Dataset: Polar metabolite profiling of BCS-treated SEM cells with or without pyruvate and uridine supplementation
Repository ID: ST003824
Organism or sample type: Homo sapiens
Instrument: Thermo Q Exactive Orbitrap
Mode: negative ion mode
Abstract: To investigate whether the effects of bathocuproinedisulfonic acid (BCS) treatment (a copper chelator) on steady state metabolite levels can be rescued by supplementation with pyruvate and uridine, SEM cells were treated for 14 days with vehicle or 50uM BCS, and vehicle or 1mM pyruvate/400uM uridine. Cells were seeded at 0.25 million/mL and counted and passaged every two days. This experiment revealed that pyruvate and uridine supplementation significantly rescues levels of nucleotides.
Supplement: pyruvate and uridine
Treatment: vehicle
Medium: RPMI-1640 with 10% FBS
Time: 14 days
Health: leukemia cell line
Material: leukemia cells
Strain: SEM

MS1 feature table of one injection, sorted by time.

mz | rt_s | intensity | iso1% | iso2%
253.217 | 407 | 5.7e4 | - | -
118.041 | 408 | 1.3e5 | - | -
197.996 | 408 | 1.2e5 | - | -
390.981 | 408 | 6.6e4 | - | -
287.923 | 408 | 5.3e4 | - | -
198.986 | 410 | 1.1e5 | - | -
141.092 | 410 | 8.1e4 | - | -
153.989 | 410 | 6.5e4 | - | -
429.052 | 410 | 6.2e4 | - | -
463.012 | 410 | 5.6e4 | - | -
235.034 | 412 | 7.6e4 | - | -
255.019 | 412 | 7.3e4 | - | -
172.142 | 412 | 5.6e4 | - | -
236.005 | 415 | 2.7e5 | - | -
172.958 | 415 | 7.7e4 | - | -
203.023 | 415 | 6.0e4 | - | -
208.986 | 416 | 6.1e4 | - | -
207.023 | 416 | 5.7e4 | - | -
518.016 | 416 | 5.6e4 | - | -
527.043 | 418 | 1.2e5 | - | -
197.977 | 418 | 9.8e4 | - | -
118.030 | 418 | 7.1e4 | - | -
103.004 | 418 | 6.2e4 | - | -
350.975 | 419 | 9.6e5 | - | -
409.043 | 419 | 7.3e5 | 14 | -
260.992 | 419 | 7.0e5 | 9 | -
272.002 | 419 | 6.4e5 | - | -
122.991 | 419 | 4.3e5 | - | -
275.979 | 419 | 3.7e5 | - | -
276.987 | 419 | 3.3e5 | - | -
586.992 | 419 | 3.1e5 | - | -
143.071 | 419 | 2.4e5 | - | -
427.054 | 419 | 2.3e5 | - | -
303.974 | 419 | 2.2e5 | - | -
274.000 | 419 | 2.1e5 | - | -
151.981 | 419 | 1.6e5 | - | -
261.980 | 419 | 1.4e5 | - | -
408.046 | 419 | 1.1e5 | - | -
426.069 | 419 | 1.0e5 | - | -
352.972 | 419 | 7.1e4 | - | -
176.028 | 419 | 6.2e4 | - | -
206.031 | 419 | 6.0e4 | - | -
154.087 | 419 | 5.3e4 | - | -
254.015 | 421 | 1.0e6 | - | -
213.149 | 421 | 5.8e4 | - | -
255.012 | 421 | 5.7e4 | - | -
111.009 | 422 | 1.1e6 | - | -
112.988 | 422 | 6.5e5 | - | -
226.996 | 422 | 2.6e5 | - | -
356.999 | 422 | 2.6e5 | 18 | 10
509.033 | 422 | 1.1e5 | - | -
175.013 | 422 | 1.0e5 | - | -
372.994 | 422 | 6.3e4 | - | -
155.071 | 422 | 6.2e4 | - | -
347.026 | 424 | 6.2e5 | 15 | -
364.052 | 424 | 1.7e5 | - | -
181.012 | 424 | 5.9e4 | - | -
229.986 | 425 | 1.0e6 | - | -
260.992 | 425 | 7.7e5 | - | -
350.976 | 425 | 6.9e5 | - | -
276.987 | 425 | 4.1e5 | - | -
115.040 | 425 | 3.8e5 | - | -
584.976 | 425 | 3.4e5 | 24 | -
122.991 | 425 | 3.0e5 | - | -
398.958 | 425 | 1.9e5 | 13 | -
275.980 | 425 | 1.8e5 | - | -
625.951 | 425 | 1.5e5 | - | -
169.087 | 425 | 1.2e5 | - | -
141.017 | 425 | 1.2e5 | - | -
108.003 | 425 | 1.0e5 | - | -
185.969 | 425 | 9.7e4 | - | -
132.982 | 425 | 8.5e4 | - | -
157.051 | 425 | 8.2e4 | - | -
117.056 | 425 | 7.7e4 | - | -
203.023 | 425 | 7.4e4 | - | -
352.972 | 425 | 6.4e4 | - | -
608.974 | 425 | 5.4e4 | - | -
426.937 | 426 | 4.6e5 | 17 | 15
416.947 | 426 | 3.3e5 | 13 | -
586.993 | 426 | 2.2e5 | - | -
594.976 | 426 | 5.5e4 | - | -
365.036 | 427 | 1.1e6 | - | -
174.992 | 427 | 1.2e5 | - | -
228.993 | 427 | 8.9e4 | - | -
137.104 | 427 | 6.7e4 | - | -
111.020 | 427 | 5.7e4 | - | -
355.052 | 428 | 4.1e5 | 15 | -
337.041 | 428 | 1.3e5 | 19 | -
320.062 | 428 | 1.0e6 | 16 | -
302.052 | 428 | 7.0e5 | 16 | -
189.004 | 428 | 5.5e5 | - | -
201.025 | 428 | 4.8e5 | - | -
120.999 | 428 | 2.8e5 | - | -
319.078 | 428 | 8.8e4 | - | -
100.004 | 428 | 8.0e4 | - | -
124.988 | 428 | 7.6e4 | - | -
379.015 | 428 | 6.5e4 | - | -
177.040 | 430 | 5.8e5 | - | -
386.973 | 430 | 4.7e5 | 17 | 8
323.062 | 430 | 4.3e5 | 19 | -
555.003 | 430 | 2.2e5 | - | -
366.040 | 430 | 1.6e5 | - | -
273.072 | 430 | 1.6e5 | - | -
338.073 | 430 | 1.5e5 | - | -
185.118 | 430 | 1.0e5 | - | -
170.008 | 430 | 1.0e5 | - | -
163.061 | 430 | 9.8e4 | - | -
760.967 | 430 | 9.8e4 | - | -
155.071 | 430 | 9.1e4 | - | -
217.083 | 430 | 8.4e4 | - | -
342.983 | 430 | 7.7e4 | - | -
775.959 | 430 | 7.4e4 | - | -
382.965 | 430 | 6.3e4 | - | -
576.080 | 430 | 6.0e4 | - | -
340.991 | 431 | 4.2e5 | 16 | -
333.046 | 431 | 1.3e5 | - | -
639.073 | 431 | 1.0e5 | - | -
752.976 | 431 | 1.0e6 | 34 | 21
119.035 | 431 | 9.4e5 | - | -
730.992 | 431 | 7.8e5 | 38 | 24
249.061 | 431 | 4.8e5 | 16 | -
322.004 | 431 | 3.4e5 | - | -
153.067 | 431 | 3.3e5 | - | -
116.035 | 431 | 2.6e5 | - | -
203.019 | 431 | 2.5e5 | - | -
322.996 | 431 | 2.2e5 | - | -
189.040 | 431 | 1.9e5 | - | -
595.976 | 431 | 1.8e5 | 28 | -
782.949 | 431 | 1.8e5 | - | -
439.045 | 431 | 1.7e5 | - | -
231.051 | 431 | 1.7e5 | - | -
141.019 | 431 | 1.5e5 | - | -
744.987 | 431 | 1.4e5 | - | -
113.024 | 431 | 9.6e4 | - | -
183.077 | 431 | 9.3e4 | - | -
135.045 | 431 | 9.0e4 | - | -
288.975 | 431 | 7.7e4 | - | -
287.041 | 431 | 7.5e4 | - | -
345.024 | 431 | 6.9e4 | - | -
201.077 | 431 | 6.6e4 | - | -
150.017 | 431 | 6.5e4 | - | -
156.001 | 431 | 6.1e4 | - | -
402.946 | 431 | 6.0e4 | - | -
256.094 | 431 | 5.9e4 | - | -
291.035 | 431 | 5.8e4 | - | -
145.087 | 431 | 5.8e4 | - | -
576.986 | 431 | 5.4e4 | - | -
593.959 | 432 | 6.1e5 | 29 | -
291.008 | 432 | 2.1e5 | - | -
381.969 | 432 | 1.8e5 | - | -
389.015 | 432 | 1.2e5 | - | -
533.984 | 432 | 1.0e5 | - | -
335.059 | 432 | 7.6e4 | - | -
389.053 | 432 | 6.9e4 | - | -
120.999 | 433 | 8.8e5 | - | -
565.005 | 433 | 5.4e5 | 33 | 9
774.958 | 433 | 2.5e5 | - | -
557.019 | 433 | 2.5e5 | - | -
122.007 | 433 | 2.4e5 | - | -
165.067 | 433 | 2.3e5 | - | -
91.249 | 433 | 2.3e5 | - | -
390.049 | 433 | 2.0e5 | - | -
110.025 | 433 | 2.0e5 | - | -
564.009 | 433 | 1.3e5 | - | -
109.041 | 433 | 1.2e5 | - | -
127.076 | 433 | 1.1e5 | - | -
275.041 | 433 | 1.0e5 | - | -
274.481 | 433 | 1.0e5 | - | -
275.021 | 433 | 6.8e4 | - | -
465.100 | 433 | 6.5e4 | - | -
280.069 | 433 | 6.2e4 | - | -
301.068 | 433 | 5.9e4 | - | -
244.008 | 433 | 5.8e4 | - | -
518.962 | 434 | 2.3e5 | 32 | 20
363.039 | 434 | 1.3e5 | - | -
121.029 | 434 | 1.2e6 | - | -
116.072 | 434 | 1.0e6 | 4 | -
142.015 | 434 | 4.9e5 | - | -
365.010 | 434 | 3.8e5 | - | -
292.011 | 434 | 2.5e5 | - | -
372.971 | 434 | 2.3e5 | - | -
171.066 | 434 | 2.3e5 | - | -
368.982 | 434 | 1.9e5 | 15 | -
153.992 | 434 | 1.9e5 | - | -
126.020 | 434 | 1.9e5 | - | -
334.990 | 434 | 1.7e5 | - | -
319.048 | 434 | 1.7e5 | - | -
187.025 | 434 | 1.5e5 | - | -
153.993 | 434 | 1.5e5 | - | -
201.113 | 434 | 1.3e5 | - | -
130.039 | 434 | 9.5e4 | - | -
96.009 | 434 | 8.8e4 | - | -
159.997 | 434 | 8.8e4 | - | -
161.046 | 434 | 8.4e4 | - | -
293.997 | 434 | 8.0e4 | - | -
152.035 | 434 | 7.0e4 | - | -
159.030 | 434 | 6.1e4 | - | -
571.016 | 434 | 5.8e4 | - | -
378.988 | 435 | 2.7e5 | - | -
431.095 | 435 | 1.2e5 | - | -
